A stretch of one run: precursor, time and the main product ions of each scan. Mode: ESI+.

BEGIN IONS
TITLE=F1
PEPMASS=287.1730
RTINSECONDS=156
123.0671 63
130.0650 26
229.1103 29
230.1168 27
233.1034 16
245.1041 63
247.1200 15
257.1036 29
261.0993 100
275.1145 78
287.1733 21
END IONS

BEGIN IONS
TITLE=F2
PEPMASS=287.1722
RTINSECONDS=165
123.0668 53
130.0654 41
201.1160 14
211.1444 12
229.1094 14
230.1169 38
233.1045 16
245.1047 41
257.1046 37
261.0986 100
275.1139 63
287.1736 25
END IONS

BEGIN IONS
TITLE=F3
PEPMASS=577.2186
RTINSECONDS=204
70.0656 4
139.0400 4
152.0707 3
210.0806 22
213.1235 3
278.0345 6
296.0455 99
297.0489 11
298.0427 40
306.0303 13
308.0265 5
349.0728 4
350.0552 8
351.0646 3
352.0536 3
367.0827 100
368.0854 14
369.0797 41
END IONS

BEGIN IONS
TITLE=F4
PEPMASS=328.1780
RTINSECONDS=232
70.0649 13
81.0451 4
82.0529 12
84.0815 4
86.0969 7
116.0713 6
128.1073 10
132.0813 11
136.0641 5
168.0533 5
189.1152 4
201.1387 4
213.1236 7
217.1176 5
218.1292 11
248.1396 12
300.1833 13
328.1776 100
END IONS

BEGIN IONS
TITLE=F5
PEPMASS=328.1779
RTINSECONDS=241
70.0653 10
72.0815 5
81.0450 5
82.0531 13
86.0969 6
116.0716 13
128.1071 14
132.0814 5
168.0536 4
208.1454 6
211.1452 6
213.1231 9
213.1604 5
218.1304 14
248.1394 13
300.1820 12
328.1767 100
END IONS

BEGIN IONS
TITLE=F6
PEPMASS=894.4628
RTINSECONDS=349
213.1227 1
466.2411 1
579.3245 1
872.4477 3
872.9476 3
873.4515 2
885.9514 1
894.4595 100
END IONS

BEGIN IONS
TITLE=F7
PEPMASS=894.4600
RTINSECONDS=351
213.1245 1
466.2404 2
579.3257 1
872.4458 3
872.9496 2
873.4556 2
873.9479 1
885.4583 1
885.9561 1
894.4597 100
END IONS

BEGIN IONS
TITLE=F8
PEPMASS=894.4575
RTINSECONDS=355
213.1239 1
466.2414 2
579.3273 1
872.4489 2
872.9480 3
873.4502 1
873.9525 1
885.4573 1
885.9512 1
886.4538 1
894.4598 100
END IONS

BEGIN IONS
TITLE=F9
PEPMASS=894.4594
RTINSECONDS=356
466.2399 2
579.3245 1
872.4478 3
872.9493 3
873.4525 2
885.4538 1
885.9561 1
886.4529 1
894.4608 100
END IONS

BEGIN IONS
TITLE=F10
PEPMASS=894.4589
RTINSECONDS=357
466.2402 2
579.3236 1
872.4473 3
872.9509 3
873.4501 2
873.9526 1
885.9543 1
886.4536 1
894.4606 100
END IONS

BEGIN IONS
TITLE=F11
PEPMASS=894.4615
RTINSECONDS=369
466.2400 2
579.3237 1
678.3914 1
872.4482 3
872.9485 3
873.4525 2
873.9510 1
885.4543 1
885.9530 1
886.4541 1
894.4614 100
END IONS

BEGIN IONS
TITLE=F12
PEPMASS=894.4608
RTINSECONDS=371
466.2404 2
467.2428 1
579.3238 1
678.3939 1
872.4489 4
872.9518 4
873.4520 2
873.9525 1
885.4583 1
885.9542 1
886.4544 1
894.4614 100
END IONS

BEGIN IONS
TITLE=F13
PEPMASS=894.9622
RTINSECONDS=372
466.2407 2
579.3247 1
872.4481 3
872.9484 3
873.4505 2
873.9504 1
885.4552 1
885.9573 1
886.4530 1
894.9617 100
END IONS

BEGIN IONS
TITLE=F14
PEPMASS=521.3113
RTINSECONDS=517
70.0643 5
105.0334 53
106.0363 3
110.0715 19
162.1020 3
166.0614 5
207.1259 5
217.1093 2
235.1187 89
236.1217 11
521.3112 100
END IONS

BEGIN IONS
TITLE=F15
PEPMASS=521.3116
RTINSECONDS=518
70.0649 3
77.0383 3
105.0332 52
106.0366 4
110.0715 15
162.1024 3
166.0605 6
207.1234 6
217.1088 2
235.1188 100
236.1215 11
521.3101 92
END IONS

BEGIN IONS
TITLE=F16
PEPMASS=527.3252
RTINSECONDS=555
256.1694 100
257.1729 17
272.1646 54
273.1680 8
END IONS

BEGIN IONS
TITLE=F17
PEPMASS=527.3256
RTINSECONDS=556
256.1696 100
257.1728 17
272.1645 55
273.1680 10
END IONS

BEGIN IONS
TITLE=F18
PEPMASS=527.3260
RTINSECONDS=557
256.1693 100
257.1729 15
272.1642 59
273.1674 9
END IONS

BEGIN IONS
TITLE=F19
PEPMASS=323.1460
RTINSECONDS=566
180.0475 4
194.0642 13
195.0711 11
212.0738 5
306.1883 15
323.1465 100
END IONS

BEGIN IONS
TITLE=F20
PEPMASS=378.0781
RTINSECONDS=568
209.1287 8
261.0616 13
272.0529 99
273.0555 20
292.2032 7
300.0478 28
301.0525 5
302.1861 7
317.0500 31
318.0525 8
360.0686 24
376.2597 51
378.0788 100
END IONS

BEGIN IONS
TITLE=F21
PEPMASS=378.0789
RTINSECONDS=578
209.1283 4
261.0613 10
272.0530 100
273.0558 20
288.0484 3
292.2007 4
300.0474 26
301.0518 5
302.1864 3
317.0500 39
318.0532 7
360.0685 22
361.0728 4
376.2585 20
378.0791 91
END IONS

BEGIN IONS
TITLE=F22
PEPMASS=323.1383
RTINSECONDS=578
111.0451 4
136.9867 4
231.0809 11
247.0760 19
248.0771 5
258.0678 5
259.0757 16
275.0702 100
276.0735 22
277.1812 6
293.0817 7
305.1755 10
308.1034 73
309.1065 16
END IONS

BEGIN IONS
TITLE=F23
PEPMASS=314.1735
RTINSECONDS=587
173.0826 7
184.0762 12
186.0907 9
202.0860 16
212.0709 10
298.0482 7
298.1810 5
314.1732 100
END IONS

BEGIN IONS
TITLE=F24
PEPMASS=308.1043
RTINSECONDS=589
97.1015 5
105.0334 5
141.1279 6
169.1229 6
191.0859 9
219.0806 7
219.1240 30
247.0750 44
248.0796 9
257.0588 5
258.0681 5
275.0697 100
276.0741 17
293.0807 12
308.1038 67
END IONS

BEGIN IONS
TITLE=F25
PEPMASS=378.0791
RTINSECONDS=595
84.0802 2
138.0667 2
261.0597 11
272.0525 100
273.0557 17
288.0472 3
300.0485 24
301.0509 5
317.0502 33
318.0539 7
360.0683 20
361.0729 4
378.0787 80
END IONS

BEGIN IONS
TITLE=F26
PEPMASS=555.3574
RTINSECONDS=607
270.1853 100
271.1885 17
286.1799 73
287.1837 13
END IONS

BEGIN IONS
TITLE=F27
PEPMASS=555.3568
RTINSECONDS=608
270.1850 100
271.1885 18
286.1800 57
287.1844 10
END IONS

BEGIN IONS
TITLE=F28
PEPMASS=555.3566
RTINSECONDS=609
270.1850 100
271.1881 17
286.1799 48
287.1833 8
END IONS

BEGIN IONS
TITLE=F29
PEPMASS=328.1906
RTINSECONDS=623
167.0605 30
168.0637 5
173.0824 5
183.0678 29
184.0751 21
185.0709 19
196.0759 6
197.0829 15
198.0890 4
210.0907 5
211.0974 4
213.0653 7
268.1693 100
269.1728 18
280.1450 12
326.1491 21
326.2108 18
328.1892 5
END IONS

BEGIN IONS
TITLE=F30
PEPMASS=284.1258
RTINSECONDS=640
130.0666 12
146.0596 7
158.0599 22
159.0675 35
160.0753 10
162.0542 11
172.0756 20
173.0842 37
175.0621 16
183.0675 10
184.0753 42
197.0841 12
198.0914 34
212.1064 9
282.1856 39
284.1261 100
END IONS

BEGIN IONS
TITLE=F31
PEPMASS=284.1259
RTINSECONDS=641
130.0652 7
158.0606 14
159.0681 25
160.0762 7
162.0555 8
172.0754 8
173.0842 27
174.0898 8
175.0631 13
183.0673 7
184.0756 35
185.0823 8
186.0919 7
197.0821 10
198.0913 23
212.1074 7
282.1847 37
284.1258 100
END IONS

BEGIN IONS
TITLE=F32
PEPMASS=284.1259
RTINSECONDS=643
130.0650 4
146.0595 6
158.0614 4
159.0681 9
173.0851 11
175.0626 9
184.0761 16
196.0775 6
198.0919 12
282.1857 32
284.1264 100
END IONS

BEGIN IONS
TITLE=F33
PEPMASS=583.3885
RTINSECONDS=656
284.2010 100
285.2042 19
300.1957 59
301.1990 11
END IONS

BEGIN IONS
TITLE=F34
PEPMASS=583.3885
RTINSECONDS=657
284.2011 100
285.2040 21
300.1957 66
301.1989 12
END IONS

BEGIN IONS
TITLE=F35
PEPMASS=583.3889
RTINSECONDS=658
284.2011 100
285.2041 20
300.1959 64
301.1991 12
END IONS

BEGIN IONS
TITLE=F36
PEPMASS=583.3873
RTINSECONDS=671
284.2011 100
285.2042 18
300.1958 59
301.1989 10
END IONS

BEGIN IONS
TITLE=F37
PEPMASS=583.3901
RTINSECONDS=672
284.2009 100
285.2043 17
300.1960 56
301.1993 9
END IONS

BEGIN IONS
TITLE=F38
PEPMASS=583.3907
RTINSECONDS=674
284.2013 100
285.2044 17
300.1965 57
301.1996 10
END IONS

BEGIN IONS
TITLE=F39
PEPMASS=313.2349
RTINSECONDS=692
97.0644 3
125.0597 11
223.1702 6
313.2353 100
END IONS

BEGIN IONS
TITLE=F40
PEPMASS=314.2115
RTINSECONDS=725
130.0660 5
144.0812 5
172.0762 14
173.0840 12
174.0899 5
176.0706 5
184.0760 6
186.0909 4
198.0918 10
212.1066 5
314.2119 100
END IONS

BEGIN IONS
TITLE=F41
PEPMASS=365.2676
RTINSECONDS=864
365.1938 29
365.2667 100
END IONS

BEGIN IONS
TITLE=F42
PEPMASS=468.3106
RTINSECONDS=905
160.0763 2
172.0760 6
173.0838 12
174.0904 4
176.0702 4
184.0762 2
186.0925 8
189.0796 3
198.0909 5
200.0715 5
202.0883 2
214.0873 3
228.1032 4
282.1867 3
300.1958 100
301.1997 21
468.3105 44
END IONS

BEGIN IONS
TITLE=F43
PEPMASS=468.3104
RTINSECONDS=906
144.0811 2
172.0765 8
173.0843 10
174.0921 5
176.0718 4
184.0759 3
186.0923 7
198.0913 4
200.0706 4
202.0866 3
216.1053 2
228.1031 6
300.1967 100
301.1994 17
468.3102 48
END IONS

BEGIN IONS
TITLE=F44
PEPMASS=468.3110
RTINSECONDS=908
172.0759 7
173.0846 10
174.0907 4
176.0711 5
186.0909 8
198.0922 5
200.0736 5
228.1025 4
300.1965 100
301.1999 24
468.3111 45
END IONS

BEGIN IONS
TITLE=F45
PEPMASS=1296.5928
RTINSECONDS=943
637.3058 3
659.2870 100
660.2903 34
661.2936 6
977.4342 24
977.9369 27
978.4369 16
978.9390 6
979.4423 2
1296.5872 33
END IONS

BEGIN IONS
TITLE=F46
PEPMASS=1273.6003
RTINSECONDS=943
525.1803 3
581.2422 42
582.2462 13
637.3049 100
638.3076 34
639.3110 7
1273.5990 58
END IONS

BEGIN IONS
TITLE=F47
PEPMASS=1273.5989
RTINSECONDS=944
581.2422 14
582.2461 4
637.3051 100
638.3079 34
639.3119 6
1273.6006 49
END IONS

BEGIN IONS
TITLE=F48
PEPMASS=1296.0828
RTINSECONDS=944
637.3071 5
638.3082 2
659.2861 100
659.7894 3
660.2902 36
661.2910 8
974.9520 2
975.4532 2
977.4341 15
977.9342 17
978.4362 9
978.9388 4
1293.5939 4
1294.1034 2
1296.0837 32
END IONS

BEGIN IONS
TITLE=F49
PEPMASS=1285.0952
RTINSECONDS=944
581.2436 8
637.3046 100
638.3088 35
639.3137 6
659.2863 72
660.2894 26
661.2939 5
966.4449 14
966.9467 14
967.4474 8
1273.5999 50
1274.6035 34
1275.6084 13
1285.0914 23
END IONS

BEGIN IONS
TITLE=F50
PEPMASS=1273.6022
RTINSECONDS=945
581.2427 15
582.2469 4
637.3047 100
638.3079 35
639.3111 6
1273.6007 51
END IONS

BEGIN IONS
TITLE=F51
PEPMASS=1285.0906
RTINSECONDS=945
581.2422 12
637.3043 100
638.3073 40
639.3093 8
659.2859 72
660.2908 29
661.2940 7
966.4430 17
966.9428 14
967.4469 9
967.9445 5
1273.5985 52
1274.6028 36
1275.6060 14
1285.0928 28
END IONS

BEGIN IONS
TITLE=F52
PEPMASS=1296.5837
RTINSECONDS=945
637.3055 3
659.2875 100
660.2911 34
661.2953 7
677.3007 2
974.9556 2
975.4564 3
975.9587 2
977.4346 33
977.9358 37
978.4378 21
978.9398 8
979.4420 3
1296.5862 37
END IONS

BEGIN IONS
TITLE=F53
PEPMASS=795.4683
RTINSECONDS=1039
300.1963 100
301.1994 19
795.4675 23
END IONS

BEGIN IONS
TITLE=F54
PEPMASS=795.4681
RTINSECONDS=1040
300.1965 100
301.2000 21
302.2020 2
795.4683 25
END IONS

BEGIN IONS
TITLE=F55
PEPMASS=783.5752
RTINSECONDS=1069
301.1413 7
315.1054 8
393.2972 100
394.3004 22
395.3041 2
413.2661 47
414.2695 12
493.3857 4
END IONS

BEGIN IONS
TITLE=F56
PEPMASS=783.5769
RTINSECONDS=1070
267.1930 2
301.1413 8
315.1053 12
393.2975 100
394.3011 23
395.3056 2
413.2658 51
414.2695 12
493.3852 6
END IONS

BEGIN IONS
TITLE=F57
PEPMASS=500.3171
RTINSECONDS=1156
173.0830 5
184.0764 4
198.0893 5
212.1068 4
282.1841 3
284.2007 100
285.2036 18
500.3192 33
END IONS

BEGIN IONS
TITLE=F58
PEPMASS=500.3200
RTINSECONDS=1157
173.0838 5
284.2003 100
285.2041 16
500.3183 42
END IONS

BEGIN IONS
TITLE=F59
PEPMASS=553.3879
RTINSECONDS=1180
313.1807 15
553.3874 100
END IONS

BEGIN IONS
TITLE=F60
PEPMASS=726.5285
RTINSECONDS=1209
91.0541 2
111.0442 4
119.0854 100
120.0891 8
129.0555 4
133.0645 2
135.0804 5
681.4686 10
682.4728 3
726.5276 29
END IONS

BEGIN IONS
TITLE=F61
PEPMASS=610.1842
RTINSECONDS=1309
73.0467 67
147.0655 29
149.0453 30
167.0553 10
221.0842 45
222.0848 8
239.0951 27
266.9985 32
281.0509 29
285.0092 40
299.0629 34
300.0628 8
355.0696 100
356.0703 27
357.0684 15
400.9848 12
418.9936 8
610.1821 75
END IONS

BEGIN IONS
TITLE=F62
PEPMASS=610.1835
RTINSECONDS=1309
73.0467 76
147.0660 38
149.0451 30
167.0557 10
221.0845 50
222.0850 9
239.0952 34
266.9998 45
281.0515 34
282.0498 10
285.0095 44
286.0090 11
299.0619 34
355.0699 100
356.0703 32
357.0685 13
400.9838 10
610.1831 84
END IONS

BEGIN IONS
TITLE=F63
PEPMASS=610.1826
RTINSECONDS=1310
73.0465 68
147.0652 35
149.0454 34
167.0554 11
221.0845 53
239.0945 33
266.9991 41
268.0006 9
281.0508 32
285.0099 42
286.0091 10
299.0627 38
300.0630 8
355.0694 100
356.0713 31
357.0664 11
400.9838 11
610.1830 83
END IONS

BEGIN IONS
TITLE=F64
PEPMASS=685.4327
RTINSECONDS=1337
137.0685 1
685.4337 100
END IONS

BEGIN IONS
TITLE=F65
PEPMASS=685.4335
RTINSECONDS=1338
137.0691 1
685.4335 100
END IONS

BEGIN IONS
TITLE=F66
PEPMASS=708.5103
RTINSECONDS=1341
383.1405 4
439.2037 24
440.2068 4
495.2662 95
496.2690 27
497.2735 5
551.3292 49
552.3311 16
607.3906 11
608.3934 4
663.4516 68
664.4551 28
665.4595 7
706.1491 6
706.4830 5
708.5102 100
END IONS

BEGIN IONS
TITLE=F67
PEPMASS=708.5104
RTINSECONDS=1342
439.2034 22
440.2062 7
495.2659 97
496.2690 23
497.2687 5
551.3279 46
552.3329 16
607.3903 15
608.3956 5
663.4523 64
664.4557 26
665.4591 6
708.5091 100
END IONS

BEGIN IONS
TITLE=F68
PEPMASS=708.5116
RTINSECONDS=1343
439.2035 26
440.2056 6
495.2652 100
496.2680 27
497.2695 4
551.3277 48
552.3314 16
607.3922 15
663.4518 69
664.4544 29
665.4570 7
708.5095 100
END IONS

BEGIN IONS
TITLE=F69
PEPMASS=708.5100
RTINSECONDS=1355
439.2035 24
495.2655 94
496.2698 24
551.3278 46
552.3303 15
553.3323 5
607.3883 15
608.3922 6
663.4528 51
664.4536 25
708.5112 100
END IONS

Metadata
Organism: Burkholderia thailandensis
Instrument: impact II
Material: bacterial culture extract
Tags: microbeMAAST, Burkholderia, Virbrio
MassIVE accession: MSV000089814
